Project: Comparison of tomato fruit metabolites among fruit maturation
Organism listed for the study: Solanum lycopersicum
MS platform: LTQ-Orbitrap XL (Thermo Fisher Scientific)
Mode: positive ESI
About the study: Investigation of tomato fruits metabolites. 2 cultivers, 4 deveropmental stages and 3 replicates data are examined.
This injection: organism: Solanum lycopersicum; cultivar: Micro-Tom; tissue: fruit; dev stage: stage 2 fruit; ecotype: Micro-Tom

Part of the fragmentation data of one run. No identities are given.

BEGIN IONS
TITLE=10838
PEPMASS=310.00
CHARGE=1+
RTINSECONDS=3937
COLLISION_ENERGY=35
267.73 100
245.88 23
151.82 21
221.80 14
END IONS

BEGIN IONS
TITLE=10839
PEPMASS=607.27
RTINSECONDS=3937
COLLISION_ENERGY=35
606.90 100
END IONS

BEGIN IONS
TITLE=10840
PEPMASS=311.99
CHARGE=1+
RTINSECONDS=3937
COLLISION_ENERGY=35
293.71 100
300.67 74
291.80 47
297.94 31
266.31 26
294.68 20
251.87 18
309.95 14
288.69 10
END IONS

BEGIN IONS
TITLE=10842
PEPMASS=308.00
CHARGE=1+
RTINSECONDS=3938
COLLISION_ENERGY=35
272.74 100
289.84 80
219.75 59
266.83 56
281.72 44
271.92 38
END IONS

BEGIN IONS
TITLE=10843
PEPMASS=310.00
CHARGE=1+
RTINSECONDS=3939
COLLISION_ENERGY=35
281.70 100
292.77 97
291.98 76
291.13 39
137.91 19
250.88 16
235.22 10
END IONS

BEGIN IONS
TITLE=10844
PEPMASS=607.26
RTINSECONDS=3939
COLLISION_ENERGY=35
606.85 100
END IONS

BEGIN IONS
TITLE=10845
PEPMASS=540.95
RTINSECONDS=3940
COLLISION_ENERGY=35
534.65 100
540.90 5
522.69 5
END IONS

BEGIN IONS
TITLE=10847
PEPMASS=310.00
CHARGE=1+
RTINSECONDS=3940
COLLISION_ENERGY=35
291.72 100
267.34 74
255.82 61
219.98 21
282.69 8
END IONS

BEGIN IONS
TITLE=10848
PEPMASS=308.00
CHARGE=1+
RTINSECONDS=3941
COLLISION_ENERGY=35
290.88 100
287.15 94
290.21 15
298.83 14
239.77 9
END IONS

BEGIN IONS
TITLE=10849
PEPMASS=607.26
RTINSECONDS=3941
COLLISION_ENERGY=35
606.84 100
END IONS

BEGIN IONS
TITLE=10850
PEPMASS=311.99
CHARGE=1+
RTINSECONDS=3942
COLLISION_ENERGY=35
293.98 100
294.74 96
251.88 19
281.06 7
END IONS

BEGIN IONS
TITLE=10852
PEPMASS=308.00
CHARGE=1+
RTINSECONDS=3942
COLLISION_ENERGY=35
287.17 100
280.92 42
289.95 42
298.78 15
266.72 14
END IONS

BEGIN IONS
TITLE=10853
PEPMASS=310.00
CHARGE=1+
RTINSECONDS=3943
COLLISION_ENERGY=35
288.92 100
292.16 37
294.73 27
197.98 5
245.77 5
END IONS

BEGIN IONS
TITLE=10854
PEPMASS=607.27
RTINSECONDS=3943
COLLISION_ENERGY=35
606.92 100
END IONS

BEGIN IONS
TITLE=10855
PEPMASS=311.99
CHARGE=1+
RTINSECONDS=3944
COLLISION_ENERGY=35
253.92 100
294.83 83
269.73 66
293.81 33
193.86 30
217.89 27
END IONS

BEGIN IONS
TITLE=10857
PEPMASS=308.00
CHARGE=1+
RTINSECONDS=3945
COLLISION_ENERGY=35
289.85 100
280.75 60
END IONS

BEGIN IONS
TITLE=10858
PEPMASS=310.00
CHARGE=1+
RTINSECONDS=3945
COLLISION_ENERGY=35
291.91 100
299.83 39
281.76 37
221.99 32
291.19 27
292.94 20
289.81 18
255.89 13
246.97 9
251.88 9
263.93 4
END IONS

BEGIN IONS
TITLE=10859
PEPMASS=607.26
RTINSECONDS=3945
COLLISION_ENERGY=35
606.88 100
END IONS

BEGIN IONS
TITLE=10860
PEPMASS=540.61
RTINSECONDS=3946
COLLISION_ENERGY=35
534.65 100
522.69 8
END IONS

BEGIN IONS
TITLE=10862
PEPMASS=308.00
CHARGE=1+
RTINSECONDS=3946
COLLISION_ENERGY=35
289.71 100
289.02 44
95.00 31
END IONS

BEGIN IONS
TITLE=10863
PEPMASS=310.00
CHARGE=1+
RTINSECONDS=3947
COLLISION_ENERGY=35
309.52 100
END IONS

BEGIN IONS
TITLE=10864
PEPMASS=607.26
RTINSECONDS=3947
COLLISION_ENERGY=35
606.91 100
END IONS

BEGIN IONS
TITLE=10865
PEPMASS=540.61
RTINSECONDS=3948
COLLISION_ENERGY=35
534.62 100
522.77 8
535.51 6
END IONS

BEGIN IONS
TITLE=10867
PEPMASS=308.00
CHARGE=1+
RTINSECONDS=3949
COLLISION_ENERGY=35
296.68 100
272.80 22
END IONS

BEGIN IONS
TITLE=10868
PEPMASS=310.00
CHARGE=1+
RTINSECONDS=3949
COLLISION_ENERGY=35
291.88 100
293.13 52
155.83 23
297.80 21
251.86 16
288.92 13
286.28 8
256.13 8
END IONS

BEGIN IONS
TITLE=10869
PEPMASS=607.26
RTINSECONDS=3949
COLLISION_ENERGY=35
606.88 100
END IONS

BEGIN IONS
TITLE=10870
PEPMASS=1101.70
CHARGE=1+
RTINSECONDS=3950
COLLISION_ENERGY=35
665.86 100
1043.94 71
664.84 67
1084.17 54
893.03 28
647.86 17
891.96 14
646.82 12
484.86 7
485.98 7
745.97 5
860.10 5
1085.37 5
607.97 4
END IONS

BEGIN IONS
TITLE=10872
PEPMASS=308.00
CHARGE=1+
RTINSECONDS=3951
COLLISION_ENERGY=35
289.87 100
290.76 62
280.83 23
287.71 22
152.97 18
END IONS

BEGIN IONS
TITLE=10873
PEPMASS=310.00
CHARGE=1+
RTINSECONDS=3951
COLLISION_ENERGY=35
291.68 100
210.82 8
END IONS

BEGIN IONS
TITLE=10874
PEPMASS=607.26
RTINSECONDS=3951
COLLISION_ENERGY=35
606.89 100
END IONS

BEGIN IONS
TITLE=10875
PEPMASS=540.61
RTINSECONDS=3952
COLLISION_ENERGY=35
534.62 100
522.73 7
END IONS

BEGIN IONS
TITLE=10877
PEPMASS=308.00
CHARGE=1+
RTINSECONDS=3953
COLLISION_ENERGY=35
233.80 100
265.73 75
290.88 70
END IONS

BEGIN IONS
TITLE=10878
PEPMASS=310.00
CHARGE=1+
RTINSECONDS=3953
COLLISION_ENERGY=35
269.01 100
199.85 84
250.99 75
292.82 73
END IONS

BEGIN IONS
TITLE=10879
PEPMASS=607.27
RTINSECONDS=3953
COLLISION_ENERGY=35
606.89 100
END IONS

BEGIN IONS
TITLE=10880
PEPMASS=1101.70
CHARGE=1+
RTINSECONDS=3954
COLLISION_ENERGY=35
665.88 100
1044.04 68
664.92 61
1084.08 57
892.95 23
647.89 18
892.05 15
1043.33 11
646.86 10
1102.04 9
485.89 8
484.92 8
859.76 6
971.21 6
607.97 5
664.32 4
END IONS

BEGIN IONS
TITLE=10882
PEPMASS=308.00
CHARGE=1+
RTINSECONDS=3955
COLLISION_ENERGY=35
279.93 100
265.80 30
222.23 21
END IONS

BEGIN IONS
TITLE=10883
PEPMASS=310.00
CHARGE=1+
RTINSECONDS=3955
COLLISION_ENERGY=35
292.76 100
282.01 73
252.06 61
267.71 53
306.83 48
273.75 45
289.81 35
282.70 8
286.21 6
END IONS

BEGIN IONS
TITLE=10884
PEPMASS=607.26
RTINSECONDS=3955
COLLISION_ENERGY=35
606.84 100
END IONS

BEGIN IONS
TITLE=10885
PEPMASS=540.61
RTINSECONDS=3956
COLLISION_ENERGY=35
534.68 100
522.76 8
END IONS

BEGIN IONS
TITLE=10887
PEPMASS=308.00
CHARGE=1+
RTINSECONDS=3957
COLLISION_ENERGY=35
307.62 100
272.74 1
290.73 1
280.02 1
227.07 1
214.15 1
END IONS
